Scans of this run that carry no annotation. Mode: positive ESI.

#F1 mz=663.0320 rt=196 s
MAIN PEAKS [over 15%] | 104.9907 128.9516 186.9924 268.9945
OTHER PEAKS [up to 15%] | 144.9261 145.0881 169.1707 189.0345 234.0369 253.0207 268.8275 323.9271 397.3830 464.4508 580.9858 594.6859

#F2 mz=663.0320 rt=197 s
MAIN PEAKS [over 15%] | 498.9442 514.9464 580.9482 619.0695
OTHER PEAKS [up to 15%] | 268.9461 324.2710 418.8254 433.0609 495.3476 499.7964 531.0800 561.0338 562.9823 565.0066 566.5609 587.1282 589.4764 603.0986 604.8589 606.5867 607.3843 617.2418 631.0183 633.5061 644.8843 646.8615 649.0242 653.9497

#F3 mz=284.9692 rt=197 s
MAIN PEAKS [over 15%] | 104.9912 120.9647
OTHER PEAKS [up to 15%] | 94.9282 98.9146 106.8910 121.9378 128.9779 136.9316 144.9822 160.9741 186.9933 202.8829 202.9662 226.8084

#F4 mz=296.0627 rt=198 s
MAIN PEAKS [over 15%] | 104.1058 236.9891 296.0620
OTHER PEAKS [up to 15%] | 214.0032

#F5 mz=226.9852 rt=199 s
MAIN PEAKS [over 15%] | 104.9913 144.9828
OTHER PEAKS [up to 15%] | 124.0229 126.1410 128.8460 141.0010 146.9238 192.1168 207.8695 209.1130

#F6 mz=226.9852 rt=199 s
MAIN PEAKS [over 15%] | 144.9310 209.1163
OTHER PEAKS [up to 15%] | 63.0598 78.9892 110.1170 121.0381 123.1263 145.8998 153.1355 169.0623 181.1843 183.0466 191.0703 194.1093 195.1556 208.1435 210.0501

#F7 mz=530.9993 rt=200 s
MAIN PEAKS [over 15%] | 366.9489 448.9119 473.0442 486.9766
OTHER PEAKS [up to 15%] | 152.8614 176.7812 179.0072 284.8173 327.1603 358.2744 377.0185 395.9787 399.1056 401.1701 428.1042 433.0208 443.0440 471.3419 482.6765 487.7460 492.8371 498.7170 500.0199 508.5268 512.2571 513.0611 514.2828 521.8281

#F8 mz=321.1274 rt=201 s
MAIN PEAKS [over 15%] | 156.0493 209.0230 210.9640 238.9100 261.1036 303.2582
OTHER PEAKS [up to 15%] | 99.0332 123.0923 139.0196 147.0000 156.9616 159.0923 165.0681 166.9856 182.0302 195.1778 201.8148 204.1057 207.1083 209.8970 233.1033 234.1400 270.7361 277.0867 277.9576 289.2593 302.2338 311.7165

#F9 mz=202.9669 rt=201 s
MAIN PEAKS [over 15%] | 112.1107 129.1370
OTHER PEAKS [up to 15%] | 111.9496 117.8717 120.9660 128.9520 136.9389 161.9660 166.8166 168.1958

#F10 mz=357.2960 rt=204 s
MAIN PEAKS [over 15%] | 115.0376 126.1259 128.9519 144.9255 160.8993 229.9772 287.0029
OTHER PEAKS [up to 15%] | 133.0473 149.9888 165.9840 227.0304 250.8864 277.8293 280.2678 285.0050 288.0064 324.2028

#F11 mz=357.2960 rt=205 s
MAIN PEAKS [over 15%] | 114.9720 132.9369 227.1783 245.1023
OTHER PEAKS [up to 15%] | 87.1049 113.1315 126.1328 213.1685 225.0032 228.1182 229.0793 253.0680 256.2161 286.1324 312.2947 313.0633 325.1808 339.1469 340.2138 341.3368 347.9180 348.8694 357.2918

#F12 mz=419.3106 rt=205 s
MAIN PEAKS [over 15%] | 128.9514 144.9256 149.0213 214.0034 359.9752
OTHER PEAKS [up to 15%] | 108.0738 157.0143 160.8987 163.9625 198.1256 272.2750 340.4050 374.6929

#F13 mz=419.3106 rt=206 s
MAIN PEAKS [over 15%] | 126.9973 275.0432 293.1788 360.0171
OTHER PEAKS [up to 15%] | 148.9683 167.0359 221.0258 247.0522 272.0515 272.9838 283.2076 289.3438 293.8960 297.1639 304.1436 309.8179 318.0111 321.2057 333.7896 334.9954 361.0790 375.1152 376.1641 396.9215 400.9754 402.0503 402.9507 411.2001

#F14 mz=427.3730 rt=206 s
MAIN PEAKS [over 15%] | 101.0585 111.0427 129.0529 136.0599 348.0657
OTHER PEAKS [up to 15%] | 97.0279 128.9539 130.0482 141.1619 144.9251 147.0633 177.0305 196.8638 200.9273 214.8713 231.0400 235.0189 249.0468 269.2074 298.0483 309.8015 347.0231

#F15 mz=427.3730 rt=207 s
MAIN PEAKS [over 15%] | 269.1419 287.1825 298.0563
OTHER PEAKS [up to 15%] | 111.0632 129.0028 136.0059 141.0733 251.1417 267.8752 297.2150 299.1090 348.0754 405.1899 409.0555 410.1591 418.7420

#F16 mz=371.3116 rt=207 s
MAIN PEAKS [over 15%] | 101.0585 111.0427 129.0529 180.8920 195.0325 266.9958 285.0058 355.0653
OTHER PEAKS [up to 15%] | 116.9661 144.9240 147.0627 149.0433 175.9716 180.0003 268.9735 281.0475 299.0611 314.3913 329.0799 341.7820 347.8471

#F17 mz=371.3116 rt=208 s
MAIN PEAKS [over 15%] | 146.9280 241.0993 259.0709 355.0350
OTHER PEAKS [up to 15%] | 111.0778 128.9519 353.0263 356.0588

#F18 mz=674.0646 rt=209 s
MAIN PEAKS [over 15%] | 222.9326 277.0081 279.0237 323.0148 369.0004
OTHER PEAKS [up to 15%] | 101.0695 142.0303 162.9905 170.0245 192.9639 208.9955 219.9745 235.9823 245.0558 247.9638 248.9726 249.0131 251.0291 266.9868 293.9692 295.0184 305.9691 306.9770 322.9810 324.0031 350.9903 351.9729 370.0078

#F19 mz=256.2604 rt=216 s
MAIN PEAKS [over 15%] | 238.2286 239.1410
OTHER PEAKS [up to 15%] | 88.1176 117.1006 121.9616 135.1632 141.0321 173.0977 183.1759 192.1949 192.9672 196.0961 212.0775 215.2094 220.2189 221.1229 225.2608 228.1380 240.7331

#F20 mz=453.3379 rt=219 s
MAIN PEAKS [over 15%] | 435.3272 453.3376
OTHER PEAKS [up to 15%] | 114.0900 209.1620 226.1884 227.1724 228.1565 322.2448 340.2552

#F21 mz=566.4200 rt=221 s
MAIN PEAKS [over 15%] | 548.4097 566.4195
OTHER PEAKS [up to 15%] | 114.0900 133.0843 209.1619 226.1880 228.1566 322.2447 339.2718 340.2547 341.2385 435.3272 452.3533 453.3373 530.3997

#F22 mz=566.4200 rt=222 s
MAIN PEAKS [over 15%] | 435.3770 548.4373 549.4236
OTHER PEAKS [up to 15%] | 322.2752 436.3408 453.3948 557.4327 558.4388

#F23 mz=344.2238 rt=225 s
MAIN PEAKS [over 15%] | 133.0842 177.1097 191.0376
OTHER PEAKS [up to 15%] | 94.0920 100.1108 114.0896 119.8445 120.9796 122.9917 124.1543 130.0823 144.9028 168.0742 170.0907 198.0285 229.9206 231.1323 283.1699 320.8507 327.1974

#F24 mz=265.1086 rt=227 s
MAIN PEAKS [over 15%] | 122.0470 144.0349
OTHER PEAKS [up to 15%] | 122.8692 149.0168 189.1402 206.1684 207.0995 219.2170 229.1955 247.1400 248.0348

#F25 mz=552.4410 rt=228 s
MAIN PEAKS [over 15%] | 435.3269 453.3375
OTHER PEAKS [up to 15%] | 100.1109 125.8891 129.0029 133.0843 142.8721 144.9251 176.0631 177.1101 204.1366 210.0470 215.1252 225.1060 228.2291 322.2435 328.0447 378.0585 402.3647 492.2562

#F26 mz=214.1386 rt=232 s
MAIN PEAKS [over 15%] | 142.9473 158.1206 196.1934 197.0829
OTHER PEAKS [up to 15%] | 69.8931 100.1214 101.0236 141.1274 144.1456 151.1178 154.0638 157.1556 169.1558 173.9863 178.2039 184.0428

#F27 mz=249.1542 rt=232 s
MAIN PEAKS [over 15%] | 91.0533 123.0790 133.0988 145.9704 161.0940 164.9180 169.8693 178.0269 193.1192 207.1219 231.1295 249.1566
OTHER PEAKS [up to 15%] | 123.1150 166.0488 168.0526 191.0350

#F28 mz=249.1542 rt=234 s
MAIN PEAKS [over 15%] | 136.0034 231.2060 232.0144
OTHER PEAKS [up to 15%] | 121.0550 134.1092 137.1188 143.0721 149.1189 151.0840 163.0407 166.0735 166.9957 173.1317 175.1787 176.1906 187.1709 189.1134 189.9914 207.0787 213.1003 217.2079 219.0048 221.1241 222.1776

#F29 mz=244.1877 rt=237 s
MAIN PEAKS [over 15%] | 126.9825 128.9518 138.9906 158.1140 167.8831 171.8682 173.8662 184.8977 189.8782 191.8776 199.8755 202.8506 208.1678 220.8602 226.1760 230.8575

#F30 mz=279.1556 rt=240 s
MAIN PEAKS [over 15%] | 148.9484 205.0081 261.0992
OTHER PEAKS [up to 15%] | 113.1122 123.0598 147.1730 151.1117 161.2015 167.0976 173.1106 181.1077 185.0469 194.0338 200.9675 203.1095 218.9055 220.0471 223.2209 235.1341 243.1506 247.2600 251.2424 262.1266

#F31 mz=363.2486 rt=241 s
MAIN PEAKS [over 15%] | 99.0152 149.0002 246.9952 345.1274
OTHER PEAKS [up to 15%] | 195.1906 208.8771 210.0933 233.0509 243.9162 247.7408 265.1338 268.0941 278.0088 279.2595 282.1442 290.0923 303.1459 305.0371 309.0904 319.2714 320.1797 322.0552 327.1501 328.0322 331.2823 336.9093 346.2030 354.6503

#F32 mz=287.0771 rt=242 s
MAIN PEAKS [over 15%] | 177.0327 269.1551
OTHER PEAKS [up to 15%] | 105.1110 111.1346 120.9902 138.9299 181.0834 186.8984 188.1057 196.1228 200.0553 211.1789 213.0460 227.0499 228.2211 241.2399 243.2536 251.1997 252.1648 253.1876 255.1339 257.0339 259.0039 259.8713 285.0916

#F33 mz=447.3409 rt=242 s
MAIN PEAKS [over 15%] | 114.0900 149.0214 179.0328 318.8520 356.8959 358.8940 407.7833 417.7799
OTHER PEAKS [up to 15%] | 121.0421 128.9513 138.9915 164.9186 181.0302 191.0393 217.8724 228.1568 228.2230 316.8546 328.8490 341.2387 367.7417 389.7749 441.1455

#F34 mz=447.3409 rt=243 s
MAIN PEAKS [over 15%] | 141.0482 289.1757 307.1601 362.0677 382.7448 396.6953 429.1432 430.1682 431.1287 439.5041
OTHER PEAKS [up to 15%] | 148.9460 167.0619 181.1941 192.8921 288.1506 298.8738 310.1692 319.3072 327.1606 340.2646 353.0228 357.1255 366.0490 374.1633 384.0081 405.4554 410.9904 411.8350

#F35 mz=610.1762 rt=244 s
MAIN PEAKS [over 15%] | 149.0430 221.0813 281.0478 285.0061 355.0653
OTHER PEAKS [up to 15%] | 167.0534 184.0712 225.0393 239.0918 263.9140 266.9947 299.0576 335.7146 344.9714 373.0764 373.9439 400.9789 415.0323 418.9898 489.0397 538.9298 566.0684 584.6027

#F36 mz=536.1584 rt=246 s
MAIN PEAKS [over 15%] | 149.0428 281.0473 299.0577 344.9721 359.0241 415.0309
OTHER PEAKS [up to 15%] | 128.9514 138.9907 147.0638 167.0527 181.1267 210.8415 221.0812 223.0607 225.0407 227.9226 229.9174 239.0914 251.1122 267.9621 269.9621 326.9611 341.0133 350.0844 407.7830 447.8230 464.1777 503.1057

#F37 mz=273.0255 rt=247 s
MAIN PEAKS [over 15%] | 161.0341 163.0133 273.0253
OTHER PEAKS [up to 15%] | 106.9880 107.9621 111.0193 112.9986 116.9665 117.0086 127.0138 133.0031 133.0400 147.0186 149.0341 165.0288 168.1795 169.0078 172.9734 175.0497 177.0287 179.0445 193.0598 195.0391 210.9892 240.9982 243.0154 255.1711

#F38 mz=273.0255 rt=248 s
MAIN PEAKS [over 15%] | 161.0046 179.2265 201.1506 213.0086 255.0999
OTHER PEAKS [up to 15%] | 83.0163 147.0626 149.9685 163.0367 168.1036 173.0327 175.0202 186.1696 189.0137 191.0646 193.1882 202.2203 203.2147 207.8591 214.1450 215.0031 227.0335 229.1028 239.0615 241.0000 242.8750 256.1410 257.1385

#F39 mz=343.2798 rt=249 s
MAIN PEAKS [over 15%] | 229.9207 240.2288 316.8524 320.8503 330.8456
OTHER PEAKS [up to 15%] | 108.8872 121.0664 157.0024 171.8648 191.1383 207.8468 208.7790 231.9185 239.9167 255.1159 276.2083 280.8092 290.8017 318.8517 319.8520 323.3069 326.8464

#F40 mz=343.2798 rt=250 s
MAIN PEAKS [over 15%] | 119.0553 231.1300 240.1924 243.0836 255.1308 285.2441 325.1208 326.1898
OTHER PEAKS [up to 15%] | 101.0825 153.0504 188.1086 198.1267 203.0460 214.1077 253.0794 273.2740 283.0579 284.1415 286.0955 293.2327 294.9195 297.1946 298.1871 299.1646 301.2321 311.2396 313.0141 314.0468

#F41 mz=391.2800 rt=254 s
MAIN PEAKS [over 15%] | 113.0720 148.9627 261.0563 279.0985
OTHER PEAKS [up to 15%] | 71.0772 166.9194 259.9475 373.1441 374.0751

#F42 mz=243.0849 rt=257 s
MAIN PEAKS [over 15%] | 155.1016 169.1524 197.1017 211.1836 225.1642 226.1559
OTHER PEAKS [up to 15%] | 98.9943 105.1091 123.0399 127.1115 149.1346 163.1907 165.1974 168.0699 181.1425 183.1620 187.1229 190.2282 199.1484 201.9941 207.1151 208.1087 215.8053

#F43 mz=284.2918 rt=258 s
MAIN PEAKS [over 15%] | 200.1384 214.1586 239.2660 266.2151 267.0874
OTHER PEAKS [up to 15%] | 134.0507 138.1050 165.0342 168.1558 170.1350 177.1045 178.1159 186.1082 202.1006 207.0162 208.2570 210.1277 213.1176 221.2470 222.0510 223.0275 228.1191 240.1303 242.1478 248.2286 252.1332 253.3130 268.2592

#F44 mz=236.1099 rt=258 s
MAIN PEAKS [over 15%] | 138.1259 189.8784 212.8940
OTHER PEAKS [up to 15%] | 159.0632 171.8681 177.0889 194.8835 199.8739 218.1495 218.1977 222.8896 227.9224

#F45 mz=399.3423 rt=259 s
MAIN PEAKS [over 15%] | 101.0584 111.0426 129.0529 199.0701 299.1561
OTHER PEAKS [up to 15%] | 98.9826 101.0945 104.9497 124.9991 143.0086 147.0632 164.1595 173.0938 195.0961 204.8553 216.7640 253.0150 255.1944 259.1265 318.8574 325.1584 367.7427

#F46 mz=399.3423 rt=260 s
MAIN PEAKS [over 15%] | 255.1299 273.2329 299.1113
OTHER PEAKS [up to 15%] | 111.0461 128.9807 195.2289 199.1076 225.0351 233.1056 237.1596 241.0600 253.0626 256.0335 259.2404 267.2124 272.2664 287.2917 300.0504 311.1761 322.9358 337.0284 339.1285 353.8185 356.1938 363.2054 372.8141 381.1516 382.1759

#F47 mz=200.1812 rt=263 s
MAIN PEAKS [over 15%] | 140.0741 147.1200 154.0846 157.9105 158.8876 165.1963 182.1040 183.0717
OTHER PEAKS [up to 15%] | 112.0905 129.0582 139.1653 142.0595 154.9408 160.1821 164.0482 168.0219

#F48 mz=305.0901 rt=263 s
MAIN PEAKS [over 15%] | 201.0436 245.0692 305.0899
OTHER PEAKS [up to 15%] | 117.0085 127.0138 149.0340 179.0443 219.0538 265.9376 273.0250 273.0638

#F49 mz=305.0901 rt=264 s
MAIN PEAKS [over 15%] | 245.0505 273.0414 287.2029
OTHER PEAKS [up to 15%] | 95.0821 125.0554 137.1139 141.0006 151.0963 161.0024 164.9523 179.0643 195.0479 223.2601 227.1240 241.2438 243.3073 246.0859 246.9271 256.9785 258.1095 259.2679 263.2019 267.1246 269.1472 272.0882 275.0364 288.1307 296.7121

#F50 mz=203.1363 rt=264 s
MAIN PEAKS [over 15%] | 142.1208 203.1363
OTHER PEAKS [up to 15%] | 93.9686 97.1001 99.0794 107.0841 114.1262 116.0514 124.1107 125.0946 128.9520 142.1567 143.0827 143.1049 143.1604 150.0390 161.0770 161.0936 161.9660 168.0989 175.1100 177.9280 180.0411 185.1050 185.1256 186.0200 189.2076

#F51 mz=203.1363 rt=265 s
MAIN PEAKS [over 15%] | 87.0751 142.1138 150.1658 157.1890 161.1254 168.1906 170.0345 171.1208 185.1504 186.1028
OTHER PEAKS [up to 15%] | 95.0996 114.0832 116.1119 124.1459 143.0402 162.0735 175.1024

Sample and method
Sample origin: Homo sapiens
MS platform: LTQ Orbitrap Velos
Run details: time: 7 h; material: cultured lung cells, lipid extract; extract: MPLEx chloroform/methanol, organic phase (lipids); strain: Calu-3; treatment: pandemic H1N1 influenza virus (Cal04); method: lipidomics LC-MS/MS, positive mode, C18 column, LTQ Orbitrap Velos
Data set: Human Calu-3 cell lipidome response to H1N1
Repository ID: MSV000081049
